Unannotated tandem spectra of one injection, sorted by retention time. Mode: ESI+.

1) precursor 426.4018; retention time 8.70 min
109.100 = 1.00
147.114 = 0.76
244.228 = 0.74
151.076 = 0.57
93.069 = 0.54
211.148 = 0.52
233.188 = 0.52
177.124 = 0.50
157.098 = 0.48
107.969 = 0.46
127.072 = 0.46
189.164 = 0.46
343.245 = 0.46
385.197 = 0.46
406.389 = 0.46
95.084 = 0.43
257.064 = 0.43
260.098 = 0.43
226.218 = 0.41
315.147 = 0.41
341.123 = 0.41
411.383 = 0.41

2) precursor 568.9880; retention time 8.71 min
173.153 = 1.00
115.113 = 0.44
233.177 = 0.40
214.155 = 0.29
231.196 = 0.28
270.221 = 0.23
299.241 = 0.22
347.277 = 0.21
298.740 = 0.21
552.491 = 0.20
241.203 = 0.19
243.173 = 0.18
117.091 = 0.17
185.132 = 0.17
269.718 = 0.17
330.247 = 0.15
289.240 = 0.15
272.197 = 0.14
301.219 = 0.14
444.337 = 0.14
429.283 = 0.14
480.394 = 0.14

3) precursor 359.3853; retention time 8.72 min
163.075 = 1.00
105.034 = 0.41
164.079 = 0.11
147.956 = 0.05
165.085 = 0.04
221.118 = 0.04
345.348 = 0.04
133.084 = 0.04
162.033 = 0.04
106.036 = 0.04
208.140 = 0.04
98.006 = 0.04
163.044 = 0.03
113.133 = 0.03
284.148 = 0.03
323.223 = 0.03

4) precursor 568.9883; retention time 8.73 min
173.154 = 1.00
269.720 = 0.48
552.498 = 0.44
231.195 = 0.41
115.112 = 0.36
233.176 = 0.34
117.091 = 0.32
327.758 = 0.31
298.740 = 0.29
214.153 = 0.25
301.215 = 0.24
243.172 = 0.23
289.235 = 0.19
330.244 = 0.18
175.133 = 0.16
280.264 = 0.16
553.504 = 0.15
270.221 = 0.13
309.227 = 0.13
329.260 = 0.13
185.137 = 0.13
241.206 = 0.12

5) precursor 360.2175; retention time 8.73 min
163.076 = 1.00
105.034 = 0.49
164.079 = 0.16
135.101 = 0.05
147.125 = 0.04
106.038 = 0.04
303.227 = 0.04
192.943 = 0.03
163.021 = 0.03
187.018 = 0.03
117.092 = 0.03
158.967 = 0.03
163.044 = 0.03
231.197 = 0.03
295.196 = 0.03
345.333 = 0.02
165.081 = 0.02

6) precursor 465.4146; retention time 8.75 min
463.353 = 1.00
381.316 = 0.25
97.095 = 0.17
158.965 = 0.17
233.203 = 0.16
178.129 = 0.15
461.050 = 0.14
147.116 = 0.14
173.130 = 0.14
207.167 = 0.14
263.163 = 0.14
378.243 = 0.13
96.083 = 0.13
297.236 = 0.13
381.114 = 0.13
398.364 = 0.12
405.336 = 0.12
112.090 = 0.12
221.142 = 0.12
337.113 = 0.12
425.352 = 0.12
129.992 = 0.11

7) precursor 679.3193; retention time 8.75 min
365.136 = 1.00
337.105 = 0.50
366.138 = 0.42
338.109 = 0.18
261.113 = 0.10
677.501 = 0.09
676.607 = 0.08
677.614 = 0.06
283.261 = 0.06
339.099 = 0.06
676.525 = 0.06
677.435 = 0.05
127.075 = 0.05
380.268 = 0.05
357.303 = 0.05
339.327 = 0.04
218.145 = 0.04
310.100 = 0.04
612.368 = 0.04
143.102 = 0.04
224.171 = 0.04
226.951 = 0.04

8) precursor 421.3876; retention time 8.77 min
217.158 = 1.00
159.116 = 0.23
325.247 = 0.22
207.169 = 0.14
173.133 = 0.14
203.177 = 0.12
217.192 = 0.12
131.086 = 0.12
218.189 = 0.11
403.341 = 0.11
119.087 = 0.10
191.180 = 0.10
149.023 = 0.10
175.149 = 0.10
93.070 = 0.10
189.160 = 0.10
243.176 = 0.10
419.292 = 0.09
218.161 = 0.09
215.177 = 0.09
337.108 = 0.09
337.870 = 0.08

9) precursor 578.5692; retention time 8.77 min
173.153 = 1.00
560.503 = 0.77
231.195 = 0.46
243.174 = 0.41
214.153 = 0.37
115.111 = 0.32
233.175 = 0.32
269.717 = 0.28
174.160 = 0.24
185.133 = 0.24
561.515 = 0.23
175.132 = 0.23
289.240 = 0.23
291.217 = 0.23
117.091 = 0.22
251.183 = 0.21
301.222 = 0.21
260.237 = 0.20
272.196 = 0.20
141.114 = 0.19
272.702 = 0.19
387.271 = 0.19

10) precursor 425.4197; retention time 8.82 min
409.346 = 1.00
135.116 = 0.38
191.180 = 0.38
137.133 = 0.37
107.084 = 0.32
119.086 = 0.32
149.132 = 0.31
177.161 = 0.31
229.195 = 0.28
410.347 = 0.28
285.258 = 0.27
203.173 = 0.26
163.146 = 0.25
407.362 = 0.23
117.069 = 0.22
123.112 = 0.22
205.196 = 0.20
143.086 = 0.19
159.114 = 0.19
217.193 = 0.19
231.215 = 0.18
193.167 = 0.18

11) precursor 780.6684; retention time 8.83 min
465.371 = 1.00
365.134 = 0.73
173.154 = 0.71
337.106 = 0.57
778.672 = 0.46
233.179 = 0.32
471.305 = 0.30
466.379 = 0.29
255.232 = 0.28
175.130 = 0.24
283.265 = 0.22
115.112 = 0.21
366.139 = 0.20
772.072 = 0.20
772.577 = 0.19
231.197 = 0.18
117.090 = 0.17
338.112 = 0.16
778.588 = 0.15
467.384 = 0.14
158.128 = 0.13
232.193 = 0.13

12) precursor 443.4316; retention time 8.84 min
425.378 = 1.00
149.132 = 0.49
407.366 = 0.47
426.380 = 0.38
177.163 = 0.36
109.101 = 0.32
441.297 = 0.30
159.117 = 0.27
123.117 = 0.25
135.117 = 0.25
203.183 = 0.25
107.085 = 0.22
207.173 = 0.22
201.164 = 0.21
231.206 = 0.21
137.134 = 0.21
121.101 = 0.20
147.116 = 0.20
375.330 = 0.20
369.310 = 0.19
173.131 = 0.19
191.183 = 0.18

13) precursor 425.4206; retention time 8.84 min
407.362 = 1.00
149.134 = 0.86
147.116 = 0.79
105.069 = 0.74
109.101 = 0.71
119.086 = 0.61
201.161 = 0.60
175.140 = 0.54
203.178 = 0.54
259.239 = 0.50
135.112 = 0.47
177.163 = 0.47
159.116 = 0.44
91.054 = 0.43
408.362 = 0.42
215.183 = 0.40
107.085 = 0.38
216.176 = 0.38
127.111 = 0.38
189.163 = 0.38
285.257 = 0.38
409.367 = 0.38

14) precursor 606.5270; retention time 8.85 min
365.136 = 1.00
597.952 = 0.95
598.955 = 0.70
598.460 = 0.67
101.098 = 0.59
233.173 = 0.57
115.111 = 0.53
604.466 = 0.46
95.084 = 0.41
117.093 = 0.40
255.222 = 0.39
604.520 = 0.39
600.423 = 0.37
601.445 = 0.36
261.112 = 0.34
604.353 = 0.33
173.151 = 0.31
173.120 = 0.30
245.189 = 0.30
307.215 = 0.29
356.785 = 0.29
226.948 = 0.28

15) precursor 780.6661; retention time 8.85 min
365.136 = 1.00
465.372 = 0.74
337.101 = 0.35
175.134 = 0.24
467.372 = 0.23
115.114 = 0.23
778.676 = 0.23
117.093 = 0.22
466.375 = 0.21
255.233 = 0.19
133.082 = 0.17
283.260 = 0.17
231.196 = 0.16
271.200 = 0.16
777.615 = 0.15
778.626 = 0.15
173.153 = 0.14
471.309 = 0.13
613.451 = 0.12
777.556 = 0.11
333.208 = 0.10
349.267 = 0.10

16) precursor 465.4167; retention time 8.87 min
193.121 = 1.00
175.112 = 0.44
133.099 = 0.41
109.897 = 0.28
307.257 = 0.27
95.086 = 0.26
163.148 = 0.25
149.022 = 0.24
179.104 = 0.24
241.131 = 0.24
247.079 = 0.24
119.089 = 0.23
135.096 = 0.23
142.083 = 0.23
157.100 = 0.23
243.104 = 0.23
268.138 = 0.23
272.233 = 0.23
387.248 = 0.23
423.341 = 0.23
175.135 = 0.22
194.125 = 0.22

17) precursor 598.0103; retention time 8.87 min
231.198 = 1.00
115.112 = 0.88
269.720 = 0.73
173.154 = 0.65
214.154 = 0.64
241.122 = 0.46
596.471 = 0.45
298.740 = 0.44
581.383 = 0.44
317.170 = 0.43
299.238 = 0.42
451.241 = 0.35
244.175 = 0.33
291.209 = 0.33
243.126 = 0.31
343.225 = 0.31
317.206 = 0.30
142.940 = 0.29
578.437 = 0.29
118.097 = 0.28
270.727 = 0.28
252.187 = 0.27

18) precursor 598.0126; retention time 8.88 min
173.155 = 1.00
270.220 = 0.69
231.194 = 0.63
141.113 = 0.55
115.111 = 0.52
269.719 = 0.42
347.280 = 0.39
233.173 = 0.32
214.154 = 0.30
298.742 = 0.26
317.173 = 0.26
343.219 = 0.26
385.797 = 0.25
327.762 = 0.24
250.200 = 0.23
295.192 = 0.22
560.514 = 0.20
502.898 = 0.19
241.198 = 0.18
291.221 = 0.17
552.347 = 0.17
589.948 = 0.17

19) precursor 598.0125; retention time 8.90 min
173.154 = 1.00
231.197 = 0.44
289.238 = 0.42
298.738 = 0.36
272.197 = 0.36
115.110 = 0.34
233.172 = 0.33
269.720 = 0.30
385.804 = 0.29
299.238 = 0.29
141.113 = 0.28
356.792 = 0.27
291.215 = 0.26
327.762 = 0.26
595.435 = 0.26
309.228 = 0.24
241.199 = 0.23
405.315 = 0.23
463.361 = 0.23
270.228 = 0.21
112.083 = 0.20
328.265 = 0.20

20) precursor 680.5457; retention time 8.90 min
663.455 = 1.00
365.137 = 0.89
664.458 = 0.68
383.140 = 0.66
439.203 = 0.58
337.105 = 0.53
327.077 = 0.40
366.136 = 0.29
495.266 = 0.25
384.142 = 0.16
251.048 = 0.16
440.208 = 0.14
665.455 = 0.12
607.391 = 0.12
328.079 = 0.10
496.265 = 0.10
338.107 = 0.08
252.054 = 0.05
441.208 = 0.05
666.448 = 0.05
147.118 = 0.05
321.256 = 0.05

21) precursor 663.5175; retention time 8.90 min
327.078 = 1.00
439.199 = 0.50
383.140 = 0.44
607.396 = 0.41
551.334 = 0.30
251.046 = 0.27
608.392 = 0.26
384.146 = 0.20
307.115 = 0.19
552.333 = 0.17
440.211 = 0.16
98.063 = 0.13
212.969 = 0.13
254.840 = 0.13
135.043 = 0.13
385.142 = 0.13
363.312 = 0.12
141.090 = 0.12
306.003 = 0.12
428.351 = 0.12
583.446 = 0.12
221.130 = 0.11

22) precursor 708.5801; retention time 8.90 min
365.135 = 1.00
663.454 = 0.94
439.202 = 0.71
664.454 = 0.42
383.143 = 0.39
440.206 = 0.39
495.263 = 0.37
327.076 = 0.33
366.140 = 0.20
665.462 = 0.17
496.270 = 0.13
607.389 = 0.12
269.244 = 0.11
706.608 = 0.11
384.146 = 0.10
328.084 = 0.10
367.142 = 0.09
349.172 = 0.08
428.063 = 0.08
101.061 = 0.08
307.141 = 0.08
366.065 = 0.08

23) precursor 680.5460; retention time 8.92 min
663.452 = 1.00
365.135 = 0.59
664.456 = 0.52
337.104 = 0.36
383.142 = 0.34
439.204 = 0.28
327.079 = 0.19
366.138 = 0.17
665.460 = 0.15
495.265 = 0.13
607.392 = 0.12
440.201 = 0.09
384.143 = 0.08
496.270 = 0.06
338.107 = 0.05
147.117 = 0.05
251.043 = 0.04
328.081 = 0.04
608.396 = 0.04
307.109 = 0.04
367.140 = 0.04
309.268 = 0.03

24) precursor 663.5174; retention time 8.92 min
327.076 = 1.00
383.140 = 0.55
607.393 = 0.48
439.204 = 0.36
251.046 = 0.28
608.393 = 0.20
384.140 = 0.20
328.080 = 0.19
552.321 = 0.19
305.217 = 0.18
173.156 = 0.17
440.210 = 0.17
495.264 = 0.16
307.113 = 0.15
661.452 = 0.15
164.074 = 0.12
269.244 = 0.12
270.735 = 0.12
660.529 = 0.12
363.180 = 0.11
551.325 = 0.11
269.719 = 0.10

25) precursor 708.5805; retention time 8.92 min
365.135 = 1.00
663.455 = 0.58
439.201 = 0.49
383.140 = 0.40
495.260 = 0.38
664.461 = 0.26
440.207 = 0.18
327.076 = 0.15
496.270 = 0.13
269.248 = 0.08
366.135 = 0.08
307.107 = 0.05
384.145 = 0.05
608.410 = 0.05
665.460 = 0.05
497.267 = 0.04
551.337 = 0.04
231.218 = 0.04
607.394 = 0.04
173.135 = 0.04
279.242 = 0.04
236.197 = 0.04

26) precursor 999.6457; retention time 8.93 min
337.105 = 1.00
338.108 = 0.21
685.438 = 0.17
686.444 = 0.11
292.973 = 0.05
687.441 = 0.04
339.114 = 0.04
355.093 = 0.04
995.813 = 0.04
281.146 = 0.04
997.037 = 0.04
420.115 = 0.04
914.579 = 0.04
127.073 = 0.04
219.133 = 0.04
439.205 = 0.04
744.914 = 0.04
927.608 = 0.04
141.092 = 0.03
423.230 = 0.03
512.269 = 0.03
851.672 = 0.03

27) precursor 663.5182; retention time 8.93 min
327.078 = 1.00
383.141 = 0.79
607.391 = 0.73
551.330 = 0.50
439.199 = 0.41
495.267 = 0.35
608.393 = 0.33
384.144 = 0.30
251.044 = 0.24
440.204 = 0.23
269.248 = 0.17
307.105 = 0.15
661.463 = 0.13
328.077 = 0.12
147.114 = 0.11
307.265 = 0.10
552.327 = 0.10
496.276 = 0.10
337.106 = 0.09
368.423 = 0.09
609.397 = 0.09
325.188 = 0.09

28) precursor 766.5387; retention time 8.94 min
486.153 = 1.00
542.214 = 0.85
543.215 = 0.58
654.343 = 0.56
655.350 = 0.54
363.144 = 0.41
307.082 = 0.38
468.145 = 0.35
599.277 = 0.35
469.125 = 0.33
487.146 = 0.32
598.282 = 0.28
524.203 = 0.27
380.171 = 0.25
437.220 = 0.23
308.065 = 0.23
488.160 = 0.22
475.276 = 0.20
421.191 = 0.18
453.133 = 0.18
325.095 = 0.17
451.126 = 0.17

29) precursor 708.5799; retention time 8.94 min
663.457 = 1.00
365.136 = 0.76
383.140 = 0.71
439.204 = 0.70
327.079 = 0.43
664.453 = 0.43
495.267 = 0.36
384.145 = 0.25
440.208 = 0.24
366.136 = 0.22
496.270 = 0.19
328.083 = 0.11
269.249 = 0.10
175.135 = 0.07
441.206 = 0.07
307.107 = 0.06
251.049 = 0.06
608.382 = 0.06
170.202 = 0.05
239.020 = 0.05
137.094 = 0.05
241.149 = 0.05

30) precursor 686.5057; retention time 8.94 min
666.466 = 1.00
441.210 = 0.91
684.516 = 0.77
665.462 = 0.72
322.726 = 0.65
443.252 = 0.60
497.272 = 0.60
99.080 = 0.58
233.081 = 0.58
665.542 = 0.58
135.041 = 0.56
232.199 = 0.56
663.440 = 0.56
270.264 = 0.53
325.253 = 0.53
384.146 = 0.53
649.535 = 0.53
161.143 = 0.51
163.075 = 0.51
267.223 = 0.51
602.450 = 0.51
626.934 = 0.51

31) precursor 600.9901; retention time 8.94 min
173.154 = 1.00
598.457 = 0.74
598.959 = 0.49
365.137 = 0.46
597.962 = 0.39
233.173 = 0.38
115.112 = 0.34
243.176 = 0.34
231.192 = 0.28
174.159 = 0.27
599.450 = 0.25
272.195 = 0.24
269.717 = 0.22
289.236 = 0.19
299.233 = 0.18
121.102 = 0.18
214.156 = 0.17
233.112 = 0.17
301.213 = 0.17
298.738 = 0.16
405.319 = 0.15
261.108 = 0.14

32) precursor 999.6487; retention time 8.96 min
337.104 = 1.00
338.107 = 0.26
685.431 = 0.25
686.438 = 0.09
339.107 = 0.07
334.708 = 0.05
959.870 = 0.04
361.264 = 0.04
383.224 = 0.04
290.053 = 0.03
342.321 = 0.03
611.640 = 0.03
149.095 = 0.03
226.948 = 0.03
590.190 = 0.03
111.092 = 0.03
373.105 = 0.03
533.354 = 0.03
601.425 = 0.03
647.527 = 0.03
740.449 = 0.03
895.427 = 0.03

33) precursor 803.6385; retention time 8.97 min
141.113 = 1.00
495.261 = 0.21
365.143 = 0.17
496.270 = 0.17
733.500 = 0.15
439.197 = 0.13
337.111 = 0.12
112.088 = 0.11
384.151 = 0.10
734.511 = 0.10
801.608 = 0.09
800.513 = 0.09
800.589 = 0.08
151.080 = 0.08
161.095 = 0.08
799.737 = 0.08
135.048 = 0.08
664.459 = 0.08
113.093 = 0.07
211.139 = 0.07
269.719 = 0.07
283.271 = 0.07

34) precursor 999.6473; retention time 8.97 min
337.104 = 1.00
338.106 = 0.30
685.438 = 0.25
686.446 = 0.11
688.485 = 0.04
177.159 = 0.04
336.223 = 0.04
687.427 = 0.04
313.210 = 0.04
365.156 = 0.04
685.546 = 0.04
271.259 = 0.04
285.251 = 0.04
321.238 = 0.04
361.222 = 0.03
177.047 = 0.03
207.174 = 0.03
257.316 = 0.03
269.954 = 0.03
327.080 = 0.03
374.201 = 0.03
608.913 = 0.03

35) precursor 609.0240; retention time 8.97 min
606.467 = 1.00
606.969 = 0.96
607.471 = 0.38
598.449 = 0.31
597.950 = 0.16
600.938 = 0.15
173.152 = 0.15
601.433 = 0.12
600.433 = 0.10
598.955 = 0.10
330.240 = 0.08
605.965 = 0.08
233.176 = 0.08
117.087 = 0.07
214.159 = 0.06
328.260 = 0.05
115.112 = 0.05
231.192 = 0.05
176.134 = 0.05
606.813 = 0.05
605.461 = 0.05
174.161 = 0.05

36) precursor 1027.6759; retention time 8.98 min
365.135 = 1.00
366.139 = 0.20
686.439 = 0.19
685.436 = 0.15
367.138 = 0.07
233.075 = 0.05
370.280 = 0.05
495.268 = 0.05
271.128 = 0.04
440.209 = 0.04
663.447 = 0.04
855.680 = 0.04
1024.731 = 0.04
320.817 = 0.04
496.276 = 0.04
245.105 = 0.04
420.310 = 0.04
509.308 = 0.04
552.978 = 0.04
1012.667 = 0.04
97.066 = 0.04
968.717 = 0.04

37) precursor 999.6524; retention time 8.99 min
337.104 = 1.00
338.111 = 0.17
686.443 = 0.13
687.441 = 0.07
685.433 = 0.07
404.823 = 0.04
331.214 = 0.03
335.182 = 0.03
704.458 = 0.03
199.168 = 0.03
317.163 = 0.03
137.091 = 0.03
336.654 = 0.03
336.739 = 0.03
337.193 = 0.03
346.361 = 0.03
440.209 = 0.03
688.459 = 0.03
775.520 = 0.03
997.644 = 0.03
538.352 = 0.02
770.409 = 0.02

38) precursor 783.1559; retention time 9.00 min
781.093 = 1.00
780.596 = 0.64
781.600 = 0.49
365.138 = 0.25
115.111 = 0.17
173.153 = 0.17
772.586 = 0.09
231.194 = 0.09
779.585 = 0.08
473.366 = 0.08
781.205 = 0.08
116.081 = 0.07
385.803 = 0.07
366.122 = 0.07
159.140 = 0.07
233.173 = 0.07
655.220 = 0.07
427.355 = 0.06
117.092 = 0.06
284.270 = 0.06
485.378 = 0.06
779.485 = 0.06

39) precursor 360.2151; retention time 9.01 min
163.075 = 1.00
105.034 = 0.33
164.078 = 0.13
221.115 = 0.06
106.035 = 0.03
278.087 = 0.03
345.263 = 0.03
149.064 = 0.03
168.894 = 0.03
213.149 = 0.03
128.985 = 0.03
207.031 = 0.03
250.089 = 0.02

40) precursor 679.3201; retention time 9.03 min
365.135 = 1.00
663.454 = 0.94
337.104 = 0.51
383.136 = 0.48
439.204 = 0.32
664.453 = 0.28
495.266 = 0.25
366.140 = 0.20
327.078 = 0.19
328.083 = 0.11
607.389 = 0.10
665.468 = 0.09
440.204 = 0.08
338.107 = 0.08
384.143 = 0.08
251.046 = 0.08
307.106 = 0.07
496.268 = 0.06
677.499 = 0.04
666.459 = 0.04
363.169 = 0.03
367.134 = 0.03

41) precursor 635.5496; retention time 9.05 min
626.969 = 1.00
117.091 = 0.75
627.476 = 0.63
627.975 = 0.60
173.155 = 0.58
115.110 = 0.40
421.347 = 0.36
633.471 = 0.34
633.429 = 0.31
211.095 = 0.30
365.127 = 0.30
632.483 = 0.30
632.516 = 0.29
298.746 = 0.28
359.770 = 0.28
559.459 = 0.27
211.157 = 0.26
281.049 = 0.26
435.284 = 0.26
633.536 = 0.26
231.194 = 0.24
548.392 = 0.24

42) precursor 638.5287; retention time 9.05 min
635.986 = 1.00
635.489 = 0.60
636.487 = 0.44
626.968 = 0.26
173.154 = 0.21
636.997 = 0.14
117.092 = 0.13
627.473 = 0.12
629.956 = 0.11
629.451 = 0.11
175.134 = 0.09
243.176 = 0.09
628.485 = 0.08
627.975 = 0.08
298.742 = 0.08
630.454 = 0.07
289.242 = 0.06
325.200 = 0.06
101.061 = 0.06
447.299 = 0.05
617.455 = 0.05
177.127 = 0.05

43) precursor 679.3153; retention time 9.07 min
365.136 = 1.00
337.104 = 0.55
663.453 = 0.30
439.202 = 0.24
366.140 = 0.22
664.454 = 0.20
383.141 = 0.14
338.104 = 0.11
495.266 = 0.09
327.079 = 0.08
440.207 = 0.08
233.176 = 0.07
339.106 = 0.06
677.505 = 0.06
283.263 = 0.06
665.459 = 0.05
367.139 = 0.05
676.603 = 0.04
384.155 = 0.04
187.148 = 0.03
243.808 = 0.03
226.945 = 0.03

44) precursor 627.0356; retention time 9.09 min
173.153 = 1.00
327.757 = 0.59
115.114 = 0.58
231.194 = 0.48
624.446 = 0.48
233.176 = 0.44
624.543 = 0.44
269.721 = 0.37
289.235 = 0.35
270.221 = 0.34
624.804 = 0.34
281.242 = 0.33
625.488 = 0.32
174.157 = 0.31
423.363 = 0.31
121.097 = 0.31
299.241 = 0.29
272.192 = 0.28
330.755 = 0.27
290.243 = 0.20
530.895 = 0.19
328.769 = 0.18

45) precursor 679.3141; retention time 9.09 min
365.135 = 1.00
337.104 = 0.38
366.137 = 0.19
663.457 = 0.16
338.109 = 0.10
439.203 = 0.06
495.260 = 0.05
327.080 = 0.05
141.115 = 0.04
283.259 = 0.04
367.134 = 0.04
383.138 = 0.04
664.460 = 0.04
677.461 = 0.04
677.505 = 0.04
362.228 = 0.04
677.581 = 0.04
607.401 = 0.03
207.159 = 0.03
233.200 = 0.03
479.434 = 0.03
180.017 = 0.03

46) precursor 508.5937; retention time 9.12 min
337.104 = 1.00
489.413 = 0.96
284.290 = 0.73
506.467 = 0.73
257.266 = 0.51
294.295 = 0.51
110.100 = 0.49
125.092 = 0.49
474.579 = 0.49
505.505 = 0.49
252.269 = 0.45
489.307 = 0.45
107.112 = 0.42
93.070 = 0.40
447.435 = 0.40
506.412 = 0.40
227.200 = 0.38
414.858 = 0.38
505.331 = 0.38
119.085 = 0.36
135.115 = 0.36
219.127 = 0.36

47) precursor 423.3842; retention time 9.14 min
337.102 = 1.00
195.128 = 0.83
421.331 = 0.69
338.106 = 0.56
141.118 = 0.37
171.137 = 0.36
133.107 = 0.33
219.209 = 0.33
174.940 = 0.32
167.137 = 0.30
285.261 = 0.30
341.218 = 0.28
183.206 = 0.27
220.211 = 0.27
109.105 = 0.26
237.219 = 0.26
122.104 = 0.25
136.120 = 0.25
142.118 = 0.25
177.111 = 0.25
186.157 = 0.25
209.191 = 0.25

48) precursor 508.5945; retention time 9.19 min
207.101 = 1.00
256.264 = 0.39
337.106 = 0.24
165.092 = 0.19
269.245 = 0.17
257.268 = 0.16
233.112 = 0.15
237.218 = 0.15
208.102 = 0.13
284.297 = 0.13
500.475 = 0.13
149.132 = 0.11
155.098 = 0.11
116.104 = 0.11
159.153 = 0.11
489.307 = 0.11
111.078 = 0.10
97.068 = 0.09
102.093 = 0.09
121.102 = 0.09
223.133 = 0.09
247.130 = 0.09

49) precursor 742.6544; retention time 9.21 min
724.570 = 1.00
562.520 = 0.55
725.575 = 0.48
262.253 = 0.35
563.518 = 0.18
726.568 = 0.16
544.511 = 0.14
263.254 = 0.12
564.530 = 0.12
545.516 = 0.11
280.265 = 0.10
173.153 = 0.08
546.521 = 0.08
739.523 = 0.08
250.252 = 0.08
741.090 = 0.07
740.552 = 0.07
580.532 = 0.06
337.099 = 0.06
529.358 = 0.06
107.085 = 0.05
123.114 = 0.05

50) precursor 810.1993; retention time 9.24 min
365.138 = 1.00
283.263 = 0.48
808.683 = 0.29
366.148 = 0.21
808.612 = 0.20
807.531 = 0.19
806.596 = 0.15
806.653 = 0.13
225.154 = 0.12
806.521 = 0.12
301.919 = 0.11
469.323 = 0.11
806.793 = 0.11
337.105 = 0.11
115.110 = 0.10
261.199 = 0.10
173.149 = 0.10
202.029 = 0.10
291.209 = 0.10
353.076 = 0.10
698.954 = 0.10
255.247 = 0.10

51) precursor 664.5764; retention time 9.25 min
173.153 = 1.00
655.992 = 0.80
656.495 = 0.70
662.586 = 0.63
269.247 = 0.56
662.528 = 0.52
662.464 = 0.49
117.094 = 0.45
658.973 = 0.42
353.080 = 0.41
231.195 = 0.39
233.168 = 0.33
269.714 = 0.33
298.735 = 0.33
662.158 = 0.31
175.133 = 0.28
271.187 = 0.28
662.817 = 0.26
661.487 = 0.25
347.272 = 0.24
654.452 = 0.24
660.511 = 0.24

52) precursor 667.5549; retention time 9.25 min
665.011 = 1.00
665.514 = 0.91
664.510 = 0.90
656.495 = 0.21
667.551 = 0.18
117.091 = 0.15
658.471 = 0.14
366.129 = 0.13
284.298 = 0.13
655.989 = 0.13
342.244 = 0.12
187.154 = 0.11
243.172 = 0.11
665.142 = 0.11
173.151 = 0.11
270.732 = 0.11
658.864 = 0.11
115.073 = 0.10
176.139 = 0.10
189.142 = 0.10
414.943 = 0.10
656.896 = 0.10

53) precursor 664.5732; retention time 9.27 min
656.492 = 1.00
655.996 = 0.80
173.154 = 0.58
269.247 = 0.35
117.090 = 0.29
233.179 = 0.25
661.499 = 0.24
658.966 = 0.22
662.499 = 0.22
657.000 = 0.21
133.102 = 0.19
662.587 = 0.19
353.075 = 0.18
115.111 = 0.17
269.717 = 0.17
272.194 = 0.16
175.127 = 0.16
289.233 = 0.16
385.800 = 0.16
159.138 = 0.15
657.495 = 0.15
662.447 = 0.15

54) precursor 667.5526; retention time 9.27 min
665.010 = 1.00
664.508 = 0.95
665.511 = 0.61
658.981 = 0.27
656.500 = 0.21
666.014 = 0.19
115.112 = 0.14
173.152 = 0.14
655.994 = 0.12
231.194 = 0.10
117.091 = 0.08
656.995 = 0.08
174.158 = 0.06
657.508 = 0.06
167.108 = 0.06
175.130 = 0.06
667.557 = 0.06
658.472 = 0.06
365.138 = 0.05
311.223 = 0.05
233.174 = 0.05
234.175 = 0.05

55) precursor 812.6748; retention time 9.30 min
810.115 = 1.00
809.609 = 0.54
810.614 = 0.43
115.111 = 0.26
811.112 = 0.25
499.337 = 0.25
365.136 = 0.21
117.089 = 0.20
283.263 = 0.15
337.107 = 0.15
173.154 = 0.12
284.264 = 0.12
808.683 = 0.10
119.869 = 0.10
366.134 = 0.10
808.584 = 0.10
203.161 = 0.10
233.175 = 0.09
299.251 = 0.09
804.103 = 0.09
231.198 = 0.08
500.385 = 0.08

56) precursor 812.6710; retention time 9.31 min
809.615 = 1.00
810.115 = 0.87
810.620 = 0.71
499.343 = 0.53
173.152 = 0.48
365.132 = 0.45
337.104 = 0.29
811.107 = 0.24
117.091 = 0.22
283.259 = 0.22
500.345 = 0.22
233.174 = 0.22
338.105 = 0.21
115.113 = 0.20
501.338 = 0.14
808.677 = 0.14
201.162 = 0.11
257.204 = 0.10
645.460 = 0.10
179.146 = 0.10
269.719 = 0.10
289.241 = 0.10

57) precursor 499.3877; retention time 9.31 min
131.117 = 1.00
465.383 = 0.90
169.088 = 0.84
145.121 = 0.81
256.233 = 0.77
497.419 = 0.74
137.089 = 0.71
155.053 = 0.71
155.085 = 0.71
161.118 = 0.71
353.331 = 0.71
477.141 = 0.71
175.018 = 0.68
227.227 = 0.68
142.987 = 0.65
143.071 = 0.65
226.216 = 0.65
227.188 = 0.65
230.234 = 0.65
258.887 = 0.65
424.721 = 0.65
454.420 = 0.65

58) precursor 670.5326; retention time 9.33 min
667.491 = 1.00
666.988 = 0.85
667.991 = 0.43
668.494 = 0.18
668.990 = 0.05
658.471 = 0.05
659.477 = 0.05
173.154 = 0.05
658.980 = 0.05
115.111 = 0.04
666.909 = 0.03
301.713 = 0.03
214.153 = 0.03
272.193 = 0.03
371.242 = 0.02
243.176 = 0.02
174.159 = 0.02
301.219 = 0.02

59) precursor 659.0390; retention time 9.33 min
655.996 = 1.00
656.497 = 0.90
173.155 = 0.70
656.999 = 0.64
231.196 = 0.44
269.716 = 0.40
327.758 = 0.31
115.111 = 0.30
657.487 = 0.28
117.092 = 0.27
214.154 = 0.27
405.325 = 0.26
309.274 = 0.23
243.178 = 0.20
310.279 = 0.20
272.201 = 0.19
401.240 = 0.19
301.213 = 0.18
174.155 = 0.16
289.237 = 0.16
101.099 = 0.14
175.133 = 0.14

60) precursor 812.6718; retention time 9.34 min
809.612 = 1.00
810.114 = 0.75
810.619 = 0.56
811.113 = 0.33
499.342 = 0.30
365.137 = 0.30
500.345 = 0.19
366.132 = 0.17
117.090 = 0.17
115.113 = 0.14
260.923 = 0.12
231.192 = 0.12
337.102 = 0.11
808.674 = 0.11
173.154 = 0.10
646.537 = 0.10
808.593 = 0.10
291.220 = 0.10
563.379 = 0.09
736.533 = 0.09
289.241 = 0.08
78.879 = 0.08

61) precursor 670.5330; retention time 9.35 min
667.489 = 1.00
666.985 = 0.73
667.989 = 0.49
668.491 = 0.15
173.153 = 0.07
115.111 = 0.05
668.992 = 0.05
658.976 = 0.04
231.190 = 0.04
658.474 = 0.03
659.977 = 0.03
659.470 = 0.02
387.273 = 0.02
214.154 = 0.02

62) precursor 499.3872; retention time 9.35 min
217.190 = 1.00
133.084 = 0.92
302.283 = 0.92
363.176 = 0.92
439.218 = 0.92
191.177 = 0.85
497.380 = 0.85
115.070 = 0.81
125.061 = 0.81
209.139 = 0.77
237.109 = 0.77
302.207 = 0.77
307.257 = 0.77
481.431 = 0.77
107.965 = 0.73
216.164 = 0.73
315.165 = 0.73
365.131 = 0.73
375.291 = 0.73
496.372 = 0.73
454.414 = 0.58
455.305 = 0.58

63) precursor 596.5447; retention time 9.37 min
411.360 = 1.00
295.190 = 0.33
296.193 = 0.22
412.367 = 0.22
139.110 = 0.16
239.152 = 0.11
279.227 = 0.11
149.095 = 0.10
135.114 = 0.10
196.101 = 0.10
121.102 = 0.10
223.145 = 0.10
277.181 = 0.10
278.180 = 0.10
312.221 = 0.10
326.283 = 0.10
594.508 = 0.10
107.050 = 0.09
305.200 = 0.09
109.098 = 0.09
178.094 = 0.09
195.097 = 0.09

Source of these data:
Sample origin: Homo sapiens
Acquired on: maXis
Material: skin swab
Project: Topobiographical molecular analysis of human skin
